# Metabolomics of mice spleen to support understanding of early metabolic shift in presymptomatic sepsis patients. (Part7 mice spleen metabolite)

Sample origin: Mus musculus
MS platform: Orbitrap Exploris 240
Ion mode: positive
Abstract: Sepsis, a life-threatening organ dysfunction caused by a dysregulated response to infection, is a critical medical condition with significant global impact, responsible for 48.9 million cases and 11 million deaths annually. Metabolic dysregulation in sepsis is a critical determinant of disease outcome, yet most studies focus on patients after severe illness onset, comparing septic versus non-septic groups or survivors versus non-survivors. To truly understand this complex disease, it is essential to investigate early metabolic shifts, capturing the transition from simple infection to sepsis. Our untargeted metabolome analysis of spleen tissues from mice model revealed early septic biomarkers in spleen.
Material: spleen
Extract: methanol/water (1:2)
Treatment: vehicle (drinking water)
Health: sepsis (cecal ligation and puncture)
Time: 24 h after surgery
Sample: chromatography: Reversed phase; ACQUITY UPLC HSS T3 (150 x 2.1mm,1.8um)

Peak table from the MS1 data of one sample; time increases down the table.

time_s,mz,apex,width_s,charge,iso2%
230,116.107,7.3e5,5,1,-
230,232.027,2.8e5,5,1,8
230,69.070,1.9e5,3,-,-
230,231.097,1.3e5,5,1,-
231,114.055,1.3e5,8,-,-
233,84.044,1.7e5,3,-,-
234,218.139,2.2e5,5,1,-
235,89.964,7.6e5,4,-,-
237,264.873,3.2e5,122,-,-
238,118.086,1.0e6,15,-,-
239,375.235,1.9e5,7,1,-
240,296.124,1.4e5,6,1,-
241,118.086,1.2e6,3,-,-
241,189.123,9.8e5,5,1,-
241,242.089,1.8e5,4,-,-
242,191.103,1.2e6,5,1,-
242,141.158,4.8e5,5,-,-
242,95.153,2.7e5,5,1,-
243,117.959,1.5e6,3,-,-
243,104.071,2.1e5,5,-,-
244,118.086,1.2e6,3,-,-
244,260.172,1.0e6,6,1,-
244,273.101,1.4e5,6,1,-
247,118.086,1.2e6,11,-,-
247,89.964,7.3e5,22,1,-
247,135.969,4.0e5,14,-,-
247,168.066,2.4e5,8,1,-
247,150.055,2.4e5,8,1,-
247,132.102,9.2e5,2,-,-
247,86.096,7.2e5,2,-,-
247,69.045,4.8e5,94,-,-
247,176.972,2.1e5,193,-,-
247,219.098,1.8e5,6,-,-
249,162.956,2.3e5,123,-,-
249,74.096,2.0e5,23,-,-
249,119.959,1.4e5,18,-,-
250,73.969,3.3e5,55,-,-
250,161.092,2.4e5,4,-,-
251,80.049,1.0e6,28,-,-
251,345.224,4.6e5,5,1,-
251,232.027,9.8e5,5,1,9
251,87.100,7.8e5,5,-,-
251,447.203,6.1e5,4,-,-
251,317.116,3.7e5,4,1,19
251,448.209,3.2e5,3,1,-
251,578.297,3.0e5,3,1,-
251,763.311,2.5e5,3,1,-
251,363.121,2.2e5,3,1,-
251,502.130,1.7e5,3,2,-
251,362.113,1.5e5,5,-,-
251,277.024,1.5e5,5,-,-
253,347.204,2.3e5,3,-,-
253,221.095,2.3e5,4,1,-
253,237.090,2.4e5,4,-,-
253,569.286,1.6e5,3,2,-
254,143.081,7.0e5,3,-,-
254,423.233,6.4e5,3,2,-
254,254.111,2.8e5,3,-,-
254,282.491,2.7e5,3,-,-
256,219.134,1.0e6,4,1,-
256,90.055,3.4e5,3,-,-
256,484.658,1.8e5,3,-,-
256,335.006,4.7e5,5,-,-
256,69.045,4.2e5,4,-,-
256,84.044,2.0e5,125,-,-
256,118.966,1.8e5,44,-,-
256,268.141,1.7e5,4,-,-
257,411.899,1.2e6,2,3,-
257,295.066,1.0e6,3,-,-
257,90.055,6.1e5,3,-,-
257,138.043,6.0e5,4,1,-
257,617.344,4.3e5,2,-,-
257,132.066,2.8e5,4,-,-
257,236.971,1.7e5,3,-,-
257,114.055,1.4e5,5,-,-
258,357.893,6.7e5,2,3,-
258,175.002,4.0e5,3,-,-
258,295.187,3.4e5,3,2,-
258,337.004,2.4e5,5,1,-
258,215.103,2.7e5,3,-,-
258,230.168,1.5e5,3,-,-
259,400.579,1.2e6,3,3,-
259,219.098,5.5e5,3,-,-
259,353.221,2.4e5,3,3,-
259,441.626,1.5e5,3,3,-
260,395.907,6.6e5,2,3,-
260,409.677,1.5e5,3,-,-
260,86.096,5.2e5,5,-,-
260,641.414,3.7e5,3,3,-
260,481.563,1.9e5,3,-,-
260,481.814,1.6e5,2,-,-
260,315.203,1.4e5,5,-,-
260,193.064,1.4e5,3,-,-
261,631.410,4.1e5,3,3,-
261,474.060,3.2e5,3,-,-
261,550.689,2.8e5,3,3,-
261,310.151,2.8e5,3,-,-
261,473.810,2.7e5,3,2,-
262,167.091,5.7e5,5,-,-
262,189.073,4.6e5,5,-,-
262,319.140,3.8e5,3,-,-
262,345.250,3.1e5,3,-,-
262,152.107,5.1e5,7,1,-
262,397.256,5.0e5,2,-,-
262,146.118,4.5e5,10,-,-
262,630.903,2.5e5,3,-,-
262,251.166,2.1e5,3,-,-
262,148.977,1.9e5,61,-,-
263,629.798,4.7e5,3,-,-
263,629.998,3.4e5,3,-,-
263,199.131,3.2e5,3,-,-
263,287.189,2.8e5,3,-,-
263,190.618,2.5e5,3,-,-
263,786.995,2.3e5,3,-,-
263,630.199,2.2e5,3,-,-
263,629.598,2.0e5,3,-,-
263,226.082,1.9e5,3,-,-
263,630.653,1.7e5,3,2,-
263,786.744,1.6e5,3,2,-
264,250.080,9.5e5,3,1,-
264,453.173,7.4e5,3,-,-
264,619.146,6.3e5,3,-,-
264,618.896,4.0e5,3,2,-
264,246.145,3.9e5,4,1,-
264,495.318,3.4e5,3,-,-
264,495.518,3.1e5,3,-,-
264,73.969,3.0e5,34,-,-
264,495.719,2.9e5,3,-,-
264,317.218,2.8e5,3,-,-
264,288.167,2.7e5,3,-,-
264,619.647,2.1e5,3,-,-
264,113.048,2.0e5,3,-,-
264,266.054,2.0e5,3,-,-
264,119.959,1.9e5,114,-,-
264,247.075,1.6e5,3,-,-
264,364.137,1.5e5,3,-,-
264,274.187,3.7e5,3,-,-
264,347.229,3.5e5,3,-,-
264,403.230,2.4e5,3,-,-
264,635.599,1.5e5,3,-,-
264,201.123,1.5e5,5,-,-
265,136.076,1.5e6,3,1,-
265,123.044,4.6e5,3,-,-
265,269.113,4.3e5,3,-,-
265,282.006,3.6e5,3,-,-
265,147.044,3.1e5,3,-,-
265,507.991,2.9e5,3,3,-
265,302.219,2.5e5,3,-,-
265,604.179,2.1e5,4,-,-
265,754.973,2.0e5,3,-,-
265,604.380,1.9e5,3,-,-
265,204.063,1.9e5,3,-,-
265,119.049,1.8e5,3,-,-
265,604.580,1.6e5,3,-,-
266,272.124,6.0e5,2,-,-
266,620.382,1.7e5,3,-,-
266,187.108,1.2e6,3,-,-
266,315.194,1.0e6,3,3,-
266,383.204,8.6e5,3,-,-
266,217.118,7.8e5,13,1,-
266,393.915,5.5e5,2,-,-
266,134.081,4.7e5,3,-,-
266,590.370,4.7e5,2,-,-
266,587.123,4.1e5,3,-,-
266,602.844,4.0e5,3,2,-
266,361.245,3.6e5,2,-,-
266,629.790,3.3e5,3,-,-
266,402.232,3.1e5,3,3,-
266,586.872,2.9e5,3,-,-
266,279.677,2.6e5,3,-,-
266,227.102,2.5e5,4,-,-
266,144.066,2.4e5,5,-,-
266,641.887,2.2e5,3,-,-
266,472.288,2.1e5,2,-,-
266,388.231,2.0e5,3,-,-
266,737.354,1.9e5,3,-,-
266,641.720,1.8e5,3,3,-
266,525.161,1.7e5,3,-,-
266,656.223,1.5e5,3,-,-
266,350.872,1.4e5,2,-,-
267,104.053,6.2e5,3,-,-
267,491.905,5.9e5,3,3,-
267,258.181,5.8e5,3,-,-
267,310.522,5.2e5,2,-,-
267,233.113,5.1e5,3,-,-
267,158.154,4.9e5,3,-,-
267,629.992,3.3e5,3,-,-
267,665.662,3.2e5,2,-,-
267,665.913,2.3e5,3,-,-
267,465.280,2.2e5,3,-,-
267,629.591,2.1e5,3,-,-
268,328.169,1.3e6,3,2,-
268,345.225,6.8e5,3,-,-
268,331.209,4.7e5,2,-,-
268,219.098,4.6e5,3,-,-
268,430.241,3.9e5,3,-,-
268,276.119,3.2e5,3,-,-
268,455.264,1.5e5,3,-,-
268,379.554,1.4e5,2,-,-
268,455.063,1.3e5,3,-,-
